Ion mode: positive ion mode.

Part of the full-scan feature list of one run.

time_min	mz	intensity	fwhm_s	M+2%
18.06	538.709	1.0e1	4	-
18.07	607.652	2.3e1	5	-
18.08	282.862	1.4e1	5	-
18.09	408.786	2.8e1	6	-
18.09	303.878	2.6e1	5	-
18.09	185.916	2.2e1	10	-
18.09	144.929	1.7e1	4	-
18.09	112.017	1.5e1	3	-
18.09	294.850	1.2e1	5	-
18.09	527.711	1.0e1	4	-
18.10	184.978	2.3e1	5	-
18.10	304.878	2.3e1	4	-
18.10	270.900	1.0e1	4	-
18.11	244.866	1.6e1	6	-
18.11	165.944	9.7e0	4	-
18.12	306.852	1.6e1	8	-
18.12	126.971	1.6e1	5	-
18.12	136.455	1.3e1	4	-
18.12	225.894	1.2e1	4	-
18.13	415.755	2.7e1	6	-
18.13	112.014	2.2e1	5	-
18.13	579.644	1.0e1	3	-
18.14	287.883	6.5e1	10	-
18.14	115.964	4.8e1	14	-
18.14	143.956	4.1e1	11	-
18.14	110.960	9.1e0	4	-
18.16	412.751	2.1e1	7	-
18.16	145.936	5.1e1	4	-
18.16	363.787	3.0e1	7	-
18.16	263.861	2.8e1	6	-
18.16	100.507	2.1e1	5	-
18.16	144.983	1.8e1	3	-
18.17	117.960	1.3e1	8	-
18.19	117.932	2.9e1	7	-
18.20	572.687	9.1e0	5	-
18.21	131.934	9.5e0	4	-
18.21	408.777	2.9e1	3	-
18.21	415.746	1.6e1	4	-
18.21	125.463	1.3e1	4	-
18.21	235.871	9.1e0	5	-
